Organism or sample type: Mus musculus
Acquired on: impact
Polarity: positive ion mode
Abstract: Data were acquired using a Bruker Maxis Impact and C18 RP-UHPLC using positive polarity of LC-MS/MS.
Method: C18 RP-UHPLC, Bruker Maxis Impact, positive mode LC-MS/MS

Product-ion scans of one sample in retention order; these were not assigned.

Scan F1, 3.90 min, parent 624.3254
m/z	height
475.9837	2
477.9800	4
539.9951	11
558.0051	4
622.0172	100

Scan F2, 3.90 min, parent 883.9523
m/z	height
136.0741	12
147.0731	17
173.1253	26
201.1191	63
202.1198	8
217.1260	16
244.1242	100
245.1271	30
261.1167	7
300.1866	71
301.1878	16
463.2473	14
652.3279	18
652.8333	8
733.8630	10
734.3610	9
816.4216	9
883.9529	18

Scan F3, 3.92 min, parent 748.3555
m/z	height
104.0511	11
175.1041	7
183.1453	58
185.0885	15
188.0660	7
203.0984	14
205.0929	15
211.1395	58
212.1426	8
314.1097	8
316.1269	15
318.1753	25
342.1784	11
415.2256	100
416.2284	28
431.1870	10
546.2653	15
748.3542	8

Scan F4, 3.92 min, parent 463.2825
m/z	height
86.0952	20
120.0782	99
121.0814	9
132.0991	4
191.1137	100
192.1173	13
199.1767	2
219.1080	48
220.1108	6
233.1601	12
245.1808	27
246.1837	4
261.1543	4
332.1902	3

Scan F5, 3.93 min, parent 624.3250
m/z	height
393.9619	2
475.9836	3
477.9792	5
539.9941	11
558.0043	4
622.0165	100

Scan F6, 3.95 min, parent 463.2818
m/z	height
86.0951	21
120.0782	100
121.0813	10
132.0981	3
191.1136	79
192.1169	10
219.1078	29
220.1107	4
233.1598	9
245.1801	18
261.1534	2

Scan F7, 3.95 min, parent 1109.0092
m/z	height
183.1449	17
211.1396	24
212.0982	41
316.1431	10
413.1942	8
415.2254	98
416.2280	24
422.2310	12
527.2352	12
546.2627	11
737.3675	10
845.3929	14
845.8937	9
950.9393	47
951.4406	42
951.9417	25
952.4427	13
1109.0089	100

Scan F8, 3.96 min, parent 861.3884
m/z	height
70.0648	6
120.0781	6
136.0725	20
157.0921	10
166.0833	7
183.1450	6
185.0882	22
253.1134	17
268.1593	6
299.1323	43
300.1355	8
327.1267	49
328.1308	10
350.1637	100
351.1652	22
421.1998	10
426.1924	17
497.2631	7

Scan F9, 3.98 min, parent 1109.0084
m/z	height
183.1449	23
211.1391	31
212.0975	49
316.1427	12
318.1757	8
413.1947	11
415.2243	100
416.2264	27
422.2315	16
527.2335	9
546.2652	9
737.3704	8
845.3918	12
950.9393	37
951.4390	34
951.9384	26
952.4371	10
1109.0077	59

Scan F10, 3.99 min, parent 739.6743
m/z	height
70.0649	7
166.0825	10
167.0786	10
185.0882	15
209.0878	8
217.1279	21
226.1498	22
233.0903	24
245.1222	14
261.0846	11
263.1329	100
264.1356	15
326.1650	7
389.2090	12
610.8086	12
611.3090	7
633.3237	7
714.3659	14

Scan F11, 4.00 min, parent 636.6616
m/z	height
86.0951	10
102.0531	10
110.0688	16
115.0837	9
155.0894	11
226.1126	17
244.0871	16
266.1178	29
322.1793	14
323.1374	23
331.1669	11
355.1524	17
358.1262	9
395.6862	16
408.2252	27
435.2609	11
436.2199	100
437.2224	24

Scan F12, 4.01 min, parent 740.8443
m/z	height
166.0812	12
167.0773	8
185.0869	12
217.1278	35
226.1491	32
233.0884	24
245.1223	19
261.0833	12
263.1320	100
264.1387	13
326.1608	9
358.1329	9
389.2081	8
588.2878	7
610.8052	11
633.3212	7
714.3650	13
715.3641	8

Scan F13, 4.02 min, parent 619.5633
m/z	height
120.0779	75
169.0923	14
204.1291	15
217.1279	33
219.1436	100
220.1469	16
227.0971	39
245.1224	21
247.1378	61
248.1411	11
326.1629	33
351.1941	24
450.2596	13
460.7364	19
461.2383	11
473.2266	11
496.2540	12
539.9926	11

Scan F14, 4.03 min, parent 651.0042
m/z	height
70.0646	8
120.0781	100
121.0818	8
129.0994	12
141.0986	16
169.0934	22
186.1191	8
199.1021	18
217.1281	38
219.1438	93
220.1472	14
227.0971	37
245.1227	16
247.1382	50
248.1420	8
318.1734	8
326.1635	20
473.2284	7

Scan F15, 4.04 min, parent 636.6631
m/z	height
86.0953	14
102.0531	12
110.0696	19
115.0836	9
155.0902	10
226.1125	17
228.1290	9
244.0871	17
266.1180	30
322.1795	11
323.1385	25
331.1671	10
355.1530	18
395.6862	17
408.2249	28
435.2633	9
436.2205	100
437.2241	24

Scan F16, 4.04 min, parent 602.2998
m/z	height
120.0781	100
129.0989	28
186.1181	20
199.1017	22
217.1288	32
227.0979	44
264.1165	16
267.1430	54
295.1361	33
326.1625	17
345.1518	18
375.1613	17
393.1734	18
461.2621	17
467.2455	18
472.2130	17
543.2474	25
573.2592	19

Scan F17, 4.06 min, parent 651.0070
m/z	height
120.0782	97
129.0994	15
141.0999	15
169.0935	22
173.1248	11
199.1031	13
201.1189	17
217.1298	43
219.1443	100
220.1481	15
227.0981	42
230.1092	56
245.1238	22
247.1391	49
300.1880	11
326.1652	19
337.2184	16
365.2093	12

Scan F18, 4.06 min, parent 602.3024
m/z	height
70.0646	9
120.0781	100
121.0813	10
129.1004	13
169.0940	12
186.1219	9
199.1036	16
217.1298	33
219.1473	12
227.0979	36
245.1220	12
267.1450	53
268.1467	8
295.1385	29
326.1628	11
394.2059	11
467.2491	8
521.2553	13

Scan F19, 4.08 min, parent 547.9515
m/z	height
70.0649	9
120.0785	100
121.0819	11
129.0999	22
169.0936	9
186.1204	13
199.1036	13
217.1292	28
219.1447	9
227.0982	26
245.1237	13
267.1437	40
268.1492	8
295.1391	25
326.1653	12
394.2049	9
461.2639	9
467.2480	9

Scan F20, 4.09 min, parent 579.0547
m/z	height
70.0651	10
120.0787	100
121.0823	13
129.0994	20
183.1465	10
199.1028	24
217.1291	31
219.1454	13
227.0972	40
231.1642	15
245.1240	13
267.1447	35
295.1394	28
326.1661	13
342.1969	19
390.7234	24
404.7193	30
405.2189	13

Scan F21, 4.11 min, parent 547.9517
m/z	height
70.0649	7
120.0787	100
121.0819	9
129.0995	19
141.1006	7
186.1206	12
199.1042	11
217.1297	23
219.1443	8
227.0987	23
245.1229	10
267.1437	32
268.1483	7
295.1387	22
326.1654	8
394.2069	7
461.2651	8
467.2473	8

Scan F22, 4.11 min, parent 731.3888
m/z	height
110.0697	7
116.0684	15
183.1444	10
187.1404	100
188.1429	12
211.1397	14
215.1344	31
217.0773	6
251.1438	5
316.1813	6
326.2013	10
365.1877	6
413.1991	6
431.2064	9
494.2282	8
576.3357	5
607.3116	6
672.3066	5

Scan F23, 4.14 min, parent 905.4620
m/z	height
199.1039	8
217.1287	17
227.0983	38
245.1241	16
265.1496	7
268.1611	15
326.1653	39
327.1689	7
415.2269	7
471.2149	16
491.2416	100
492.2442	28
570.2822	15
735.3591	69
736.3619	34
740.3841	15
741.3881	7
905.4620	43

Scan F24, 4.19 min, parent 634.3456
m/z	height
86.0952	8
119.0466	3
136.0733	100
137.0762	8
175.1155	10
193.0940	6
221.0889	4
243.1326	3
249.1551	44
250.1588	10
258.1035	4
271.1721	5
277.1495	14
334.1689	14
371.1880	4
401.2788	3
469.2307	4
529.3408	7

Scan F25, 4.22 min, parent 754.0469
m/z	height
120.0790	100
199.1038	32
217.1297	44
227.0992	54
245.1245	31
267.1447	77
295.1387	82
326.1639	29
345.1548	30
375.1693	26
394.2037	30
543.2522	38
573.2666	27
694.8644	29
725.6987	35
726.0353	37
726.3658	29
736.0371	28

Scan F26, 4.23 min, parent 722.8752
m/z	height
130.0626	15
159.0894	100
160.0938	18
187.0839	13
204.1091	18
231.1661	22
242.1441	10
298.1141	30
315.1385	39
462.1881	13
492.1986	23
528.2208	13
543.7693	10
575.2769	17
605.2800	17
641.3026	13
659.3119	11
718.3604	17

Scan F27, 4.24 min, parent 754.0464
m/z	height
120.0788	100
121.0819	9
169.0952	16
199.1046	8
217.1299	28
227.1000	29
245.1216	21
264.1214	8
267.1446	81
268.1492	22
295.1391	54
296.1412	15
326.1664	14
394.2060	24
395.2140	9
733.8624	10
748.8669	9
749.3713	9

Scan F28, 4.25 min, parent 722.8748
m/z	height
84.0430	13
86.0942	16
101.0699	26
130.0629	31
159.0877	100
187.0823	13
200.1355	20
204.1103	14
231.1661	25
263.1336	18
298.1121	27
315.1386	55
386.7008	14
462.1894	17
492.2013	15
575.2737	20
605.2820	23
718.3629	14

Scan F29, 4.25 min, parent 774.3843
m/z	height
204.1304	60
227.0981	64
264.1181	83
326.1650	64
345.1542	83
351.1979	77
373.1480	57
375.1660	75
393.1743	85
403.1583	72
421.1694	51
676.3558	90
731.8603	82
732.3622	72
732.8661	48
746.8668	86
747.3692	100
747.8703	51

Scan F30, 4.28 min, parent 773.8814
m/z	height
120.0784	51
227.0990	36
264.1188	36
267.1446	65
295.1387	100
326.1657	38
345.1548	46
351.1958	33
373.1489	30
375.1640	36
393.1728	35
394.2053	49
472.2146	30
676.3564	41
731.8605	37
732.3632	35
746.8685	39
747.3656	37
